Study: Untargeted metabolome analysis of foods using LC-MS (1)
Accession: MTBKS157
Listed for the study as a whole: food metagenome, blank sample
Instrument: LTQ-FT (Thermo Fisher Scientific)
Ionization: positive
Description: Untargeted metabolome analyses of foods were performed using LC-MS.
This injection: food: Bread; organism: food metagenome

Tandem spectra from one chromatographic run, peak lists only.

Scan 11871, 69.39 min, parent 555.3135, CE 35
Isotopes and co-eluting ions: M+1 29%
553.550 2
545.660 3
538.417 34
537.377 100
536.672 12
528.112 2
518.444 3
507.919 3
496.400 2
479.463 2
456.189 10
455.286 52
454.343 3
439.411 1
425.374 2
423.380 4
419.102 2
413.400 9
397.215 2
394.412 21
393.409 69
392.270 4
386.333 2
379.456 2
375.353 3
373.404 3
369.332 1
339.384 2
332.102 2
320.704 2
300.222 1
298.209 1
259.089 2
215.210 4
203.102 2
184.947 1

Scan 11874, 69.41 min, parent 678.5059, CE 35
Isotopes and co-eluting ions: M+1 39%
660.702 29
635.371 78
632.009 88
600.261 35
591.304 76
562.321 76
486.115 25
402.242 72
353.317 19
300.305 100
282.341 39
192.876 20

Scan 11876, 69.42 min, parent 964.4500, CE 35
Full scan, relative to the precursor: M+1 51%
946.866 1
946.212 89
929.858 1
928.318 81
911.434 3
910.331 6
907.458 4
905.248 4
892.072 14
802.298 38
784.278 47
780.211 1
766.268 24
762.545 3
748.344 3
718.341 11
674.265 3
658.079 6
640.727 2
640.084 11
622.722 1
622.075 9
604.109 5
586.173 39
583.094 3
581.947 5
568.426 3
556.401 100
548.370 2
538.500 36
535.356 1
512.411 1
498.214 2
478.405 10
460.712 2
337.374 3

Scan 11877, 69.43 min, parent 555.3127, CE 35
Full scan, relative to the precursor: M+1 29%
547.028 2
538.570 22
537.398 100
527.412 2
519.414 3
518.386 7
505.954 2
499.068 4
480.545 1
479.251 6
473.379 1
472.686 3
463.350 4
457.457 2
456.461 9
455.387 60
437.305 1
431.169 8
411.100 2
395.315 2
394.220 22
393.364 100
389.200 6
383.224 2
377.345 3
373.227 5
366.267 1
343.154 3
335.267 2
331.358 3
319.335 2
309.159 2
259.079 5
251.078 1
209.000 6
185.002 3

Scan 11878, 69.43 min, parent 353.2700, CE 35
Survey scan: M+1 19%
343.834 10
336.352 3
335.233 73
317.317 6
312.266 1
293.287 2
286.330 1
279.313 3
265.203 2
263.231 11
261.194 100
245.261 4
243.218 30
223.116 1
215.249 2
205.197 2
203.252 1
201.212 1
187.203 1
179.135 1
177.110 2
173.109 3
165.064 1
163.102 7
161.093 2
151.197 1
149.004 2
135.007 1
133.103 2

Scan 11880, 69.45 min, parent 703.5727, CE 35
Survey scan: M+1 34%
686.541 27
685.485 100
668.607 3
665.037 3
627.561 7
519.407 2
401.119 1
365.389 1
327.325 4

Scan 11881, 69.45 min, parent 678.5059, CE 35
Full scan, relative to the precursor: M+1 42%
661.072 39
660.210 38
641.993 11
636.896 18
594.536 89
590.995 100
589.781 18
586.475 78
578.558 27
537.448 20
530.532 18
520.797 50
496.396 39
478.716 16
473.688 23
468.400 47
450.100 17
405.263 15
389.467 56
363.270 93
249.090 18

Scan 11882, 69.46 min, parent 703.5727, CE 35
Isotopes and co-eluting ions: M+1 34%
687.588 61
686.597 100
669.422 4
664.426 32
659.929 7
646.362 1
639.124 7
628.390 10
627.561 10
615.391 2
599.475 7
589.210 2
564.659 5
561.140 4
557.558 2
543.578 6
519.238 5
478.077 6
443.469 7
391.663 4
369.280 4
365.091 3
213.904 9

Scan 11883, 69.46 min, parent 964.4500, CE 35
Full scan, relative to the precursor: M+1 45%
946.275 100
928.269 39
910.347 5
901.191 1
900.410 2
851.069 2
802.938 4
802.318 52
784.334 57
773.757 2
771.641 4
766.257 26
748.181 5
716.227 4
665.647 2
640.361 6
623.207 2
622.018 3
604.339 5
586.293 47
568.421 14
556.868 5
556.250 77
548.555 3
538.409 16
530.328 1
512.420 4
478.359 7
460.242 2
430.270 2

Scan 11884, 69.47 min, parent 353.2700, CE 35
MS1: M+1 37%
344.395 2
343.726 10
336.183 2
335.277 76
334.212 2
323.876 1
317.316 5
311.353 2
294.132 1
279.299 3
271.034 2
269.073 1
263.176 6
261.275 100
245.183 1
243.243 25
237.066 1
233.135 2
179.145 2
177.224 2
173.133 3
163.181 6
161.066 1
150.983 1
146.975 2
145.024 3
143.017 1
137.080 1
135.042 2

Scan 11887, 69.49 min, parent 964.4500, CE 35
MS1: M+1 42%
948.609 3
947.770 16
946.269 73
928.518 21
927.898 21
920.451 31
910.306 8
892.416 8
802.303 43
784.210 31
766.070 13
628.292 3
622.419 3
604.101 16
586.542 18
585.820 6
568.558 9
564.261 2
556.161 100
538.444 29
530.089 2
460.051 2
443.479 2
337.025 2

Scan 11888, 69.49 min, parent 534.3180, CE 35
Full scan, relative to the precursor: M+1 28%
526.099 4
516.972 5
516.354 100
499.280 7
498.349 4
485.216 2
483.995 1
475.318 3
471.455 2
467.942 1
465.461 5
449.269 2
438.911 4
434.246 2
409.767 3
351.241 3
346.072 3
280.124 2
240.113 1
184.061 25
157.949 1

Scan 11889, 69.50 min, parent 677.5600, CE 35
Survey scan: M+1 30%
670.601 31
659.604 98
658.852 51
641.362 35
633.102 16
619.903 18
616.380 12
595.820 18
587.251 38
569.463 100
545.203 45
504.757 22
502.549 12
497.353 47
479.402 18
384.191 34
365.872 23
301.219 11
300.216 21

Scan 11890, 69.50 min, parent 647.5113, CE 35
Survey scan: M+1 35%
639.641 11
630.236 3
629.592 81
628.990 10
611.623 21
604.767 11
600.392 3
597.548 17
588.949 3
559.747 3
545.133 12
501.545 4
475.166 4
453.890 4
447.241 8
419.707 2
409.781 3
402.383 11
350.331 13
343.389 6
301.711 4
267.128 3
184.096 100

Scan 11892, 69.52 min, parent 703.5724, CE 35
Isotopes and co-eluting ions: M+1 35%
686.565 21
685.456 100
673.783 2
652.977 4
644.100 2
626.341 3
562.741 4
488.001 1
485.218 1
419.096 2
339.274 1
301.141 2
236.247 2

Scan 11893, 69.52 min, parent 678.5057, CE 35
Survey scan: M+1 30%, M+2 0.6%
670.025 22
662.496 45
661.511 60
660.363 24
643.438 100
640.795 6
625.664 8
595.386 37
591.686 17
569.307 17
559.428 9
549.370 10
491.417 10
490.059 5
485.265 20
481.963 10
479.167 7
478.235 14
468.199 18
451.401 7
450.468 42
441.365 6
380.327 33
323.358 7

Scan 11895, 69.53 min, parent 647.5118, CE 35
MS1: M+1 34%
630.663 5
629.375 83
617.478 4
614.479 3
608.919 8
597.875 3
590.477 7
589.244 15
575.380 4
571.219 3
570.484 5
568.978 2
563.493 10
457.429 10
443.476 5
385.055 3
356.756 6
205.101 3
184.021 100

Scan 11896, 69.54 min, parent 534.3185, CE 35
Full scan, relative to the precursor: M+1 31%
517.669 2
516.933 2
516.324 100
493.277 2
471.070 1
454.249 2
442.028 2
434.242 4
421.133 1
407.454 3
357.051 2
351.307 1
329.346 2
321.361 1
283.349 4
216.883 3
184.140 11

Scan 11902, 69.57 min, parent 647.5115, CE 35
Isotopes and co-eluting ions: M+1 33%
638.590 19
637.741 11
629.492 63
615.407 7
613.638 7
608.834 20
603.300 14
587.435 21
570.587 4
554.753 4
548.142 21
502.858 5
494.560 18
485.167 7
410.305 9
402.959 10
306.276 6
301.232 18
298.023 4
283.968 6
283.283 9
237.935 6
212.870 14
184.029 100

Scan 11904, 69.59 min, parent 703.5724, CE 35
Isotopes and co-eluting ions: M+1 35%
685.564 100
684.926 11
670.365 1
667.532 2
657.598 2
626.608 1
625.969 5
590.217 4
577.819 2
569.255 2
525.993 3
520.856 5
502.605 1

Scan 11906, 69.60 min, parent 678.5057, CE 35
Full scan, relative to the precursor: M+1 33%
662.511 11
661.645 12
661.006 100
646.922 16
613.258 31
593.266 24
591.164 17
590.341 24
539.270 22
531.441 34
525.171 12
492.194 8
479.290 11
468.085 11
450.496 28
423.417 18
393.282 12
377.182 7
375.059 13
367.374 24
324.024 35
279.339 5
271.335 14
251.274 8
207.111 15

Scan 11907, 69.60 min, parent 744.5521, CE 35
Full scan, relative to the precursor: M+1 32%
731.247 23
726.940 5
682.705 4
673.386 2
642.086 2
618.946 2
603.608 100
482.713 4
341.369 1
312.143 3

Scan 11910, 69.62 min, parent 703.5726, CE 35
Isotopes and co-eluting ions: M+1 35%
686.667 2
685.515 100
684.393 2
680.446 5
671.797 2
667.069 1
660.027 3
626.499 5
586.784 1
540.946 2
520.893 5
502.481 2
468.377 2
463.347 2
339.233 1
279.077 1

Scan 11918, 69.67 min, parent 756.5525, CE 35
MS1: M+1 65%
753.894 10
738.657 8
729.762 26
728.092 10
725.516 28
719.992 37
717.561 11
715.920 100
709.975 37
684.619 13
682.882 16
658.570 11
625.208 7
613.434 12
597.194 37
593.080 28
585.392 25
577.462 49
568.241 12
565.130 14
533.887 14
511.080 11
444.258 10
412.376 25
410.849 19
410.054 10
394.225 40
300.363 21

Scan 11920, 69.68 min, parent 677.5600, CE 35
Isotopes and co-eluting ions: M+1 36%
668.032 19
659.440 50
657.369 13
643.209 65
641.203 61
633.214 26
628.256 16
617.422 100
595.616 28
585.715 21
580.456 22
567.006 56
515.606 19
497.770 77
473.446 10
467.402 44
431.099 13
312.100 26
299.140 41
266.059 9

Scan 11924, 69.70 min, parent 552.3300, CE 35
542.510 2
536.975 1
535.484 4
534.377 100
533.301 3
529.117 4
518.394 50
517.175 3
516.128 26
508.331 2
498.337 2
495.199 2
494.344 1
475.191 3
471.145 1
461.768 2
452.856 3
449.662 5
434.510 15
433.838 2
431.235 3
412.219 2
394.405 3
391.249 1
390.419 3
385.867 5
381.299 2
353.414 1
351.165 3
326.058 2
263.180 1
238.926 1
225.246 2
224.124 2
205.069 1
183.988 21

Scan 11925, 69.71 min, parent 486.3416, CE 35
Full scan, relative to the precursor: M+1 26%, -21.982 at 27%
468.390 100
450.349 15

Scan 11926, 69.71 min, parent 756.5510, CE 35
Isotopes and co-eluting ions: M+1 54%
733.291 54
731.938 100
675.549 57
642.486 13
605.566 31
585.587 21
564.686 59
556.428 12
518.410 13
494.392 32
475.391 18
473.399 11
197.820 45

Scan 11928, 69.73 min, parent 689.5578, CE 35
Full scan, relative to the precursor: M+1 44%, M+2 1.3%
671.492 100
670.677 8
666.421 9
629.622 7
573.582 45
466.129 16
425.495 6
406.224 6
381.014 8
352.169 6

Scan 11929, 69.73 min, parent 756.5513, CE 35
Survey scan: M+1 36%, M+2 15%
720.304 51
713.594 30
706.835 15
678.160 74
613.454 17
583.318 12
580.406 35
557.834 74
535.370 18
517.223 11
514.698 17
496.470 37
494.520 30
442.408 64
334.025 100
